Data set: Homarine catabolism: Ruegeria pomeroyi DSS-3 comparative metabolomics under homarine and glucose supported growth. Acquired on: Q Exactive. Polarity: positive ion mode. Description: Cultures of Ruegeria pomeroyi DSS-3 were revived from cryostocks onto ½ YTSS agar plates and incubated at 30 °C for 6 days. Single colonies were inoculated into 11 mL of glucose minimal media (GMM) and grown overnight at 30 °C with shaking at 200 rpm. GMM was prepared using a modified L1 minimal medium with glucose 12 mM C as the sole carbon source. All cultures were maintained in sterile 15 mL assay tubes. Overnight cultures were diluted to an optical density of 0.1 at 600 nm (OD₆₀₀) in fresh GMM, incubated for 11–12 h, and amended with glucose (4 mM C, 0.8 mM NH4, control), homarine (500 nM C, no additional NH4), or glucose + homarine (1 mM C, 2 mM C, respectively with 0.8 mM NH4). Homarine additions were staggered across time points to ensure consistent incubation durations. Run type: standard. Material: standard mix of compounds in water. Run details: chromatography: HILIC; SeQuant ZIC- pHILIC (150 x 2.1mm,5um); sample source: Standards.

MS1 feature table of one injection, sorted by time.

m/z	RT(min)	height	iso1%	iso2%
695.9139	14.25	5.2e4	-	-
472.8781	14.25	3.7e4	-	-
582.9165	14.25	3.0e4	-	-
256.2635	14.25	2.7e4	-	-
597.9583	14.25	2.6e4	-	-
810.9062	14.25	2.3e4	-	-
210.0584	14.25	2.2e4	-	-
590.8300	14.25	2.1e4	-	-
95.0861	14.27	2.8e4	-	-
294.9751	14.28	4.2e4	-	-
481.9032	14.28	3.2e4	-	-
95.0496	14.28	2.9e4	-	-
496.8658	14.28	2.4e4	-	-
151.0968	14.28	2.3e4	-	-
250.9879	14.30	7.1e4	-	-
218.9748	14.30	6.1e4	-	-
475.8369	14.30	3.9e4	-	-
702.8641	14.30	2.3e4	-	-
142.9386	14.31	8.8e4	-	-
585.8760	14.31	5.2e4	-	-
123.0555	14.31	2.3e4	-	-
194.0849	14.33	6.9e4	-	-
94.5461	14.33	5.3e4	-	-
128.0708	14.33	2.1e4	-	-
215.0810	14.34	1.8e5	-	-
276.9646	14.34	1.4e5	-	-
543.9029	14.34	2.3e4	-	-
420.9012	14.36	6.4e4	28	-
412.8899	14.36	2.5e4	-	-
486.8571	14.36	2.5e4	-	-
318.9923	14.36	2.3e4	-	-
221.0078	14.38	9.6e4	-	-
398.9104	14.38	3.2e4	-	-
333.9686	14.39	4.2e4	-	-
477.9053	14.39	2.7e4	-	-
95.0495	14.41	3.1e4	-	-
270.1481	14.44	4.1e4	-	-
403.9201	14.44	2.6e4	-	-
150.9792	14.44	2.5e4	-	-
192.0058	14.46	3.1e4	-	-
190.9716	14.47	3.7e4	-	-
281.9200	14.47	3.7e4	-	-
225.9800	14.47	2.9e4	-	-
168.9897	14.49	8.3e4	-	-
273.0122	14.49	4.8e4	-	-
329.9530	14.49	4.4e4	-	-
186.0163	14.49	3.2e4	-	-
164.9206	14.50	3.2e4	-	-
351.9347	14.50	2.9e4	-	-
282.9697	14.52	8.6e4	28	-
223.9451	14.52	7.3e4	-	-
299.9812	14.52	3.4e4	-	-
349.9682	14.52	2.4e4	-	-
284.0037	14.54	5.5e4	-	-
298.9470	14.54	3.6e4	-	-
94.5467	14.55	4.5e4	-	-
217.0892	14.58	3.1e4	-	-
284.9669	14.62	2.4e4	-	-
94.5458	14.63	5.6e4	-	-
240.9570	14.63	3.2e4	-	-
95.0496	14.68	3.0e4	-	-
218.9877	14.69	3.3e4	-	-
357.9697	14.69	2.7e4	-	-
279.0463	14.71	2.2e4	-	-
235.0565	14.73	5.5e4	-	-
335.9870	14.73	3.2e4	-	-
276.0830	14.74	3.3e4	-	-
281.9835	14.74	3.0e4	-	-
156.1021	14.74	2.2e4	-	-
149.0598	14.82	2.1e4	-	-
281.9356	14.83	3.5e4	-	-
137.0823	14.83	2.1e4	-	-
473.9640	14.96	2.3e4	-	-
222.9111	14.98	2.9e4	-	-
95.0496	15.04	3.4e4	-	-
438.9979	15.04	2.2e4	-	-
158.1541	15.15	2.6e4	-	-
278.0121	15.17	4.9e4	29	-
297.0569	15.18	6.7e4	19	-
94.5456	15.18	6.0e4	-	-
256.0302	15.18	3.2e4	-	-
279.0463	15.20	4.9e4	-	-
95.0496	15.25	2.9e4	-	-
95.0496	15.35	2.8e4	-	-
234.0771	15.37	2.3e4	-	-
140.0819	15.40	6.0e4	-	-
165.0640	15.40	5.6e4	-	-
94.5462	15.42	5.4e4	-	-
122.0065	15.46	2.4e5	-	-
72.0815	15.48	1.5e5	-	-
96.0449	15.48	5.5e4	-	-
120.0559	15.48	3.2e4	-	-
359.1385	15.48	2.8e4	-	-
111.0669	15.48	2.5e4	-	-
112.0621	15.50	8.0e4	-	-
70.0659	15.50	7.8e4	-	-
96.0561	15.50	4.6e4	-	-
85.0515	15.50	2.7e4	-	-
113.0461	15.50	2.6e4	-	-
64.0165	15.51	2.2e5	-	-
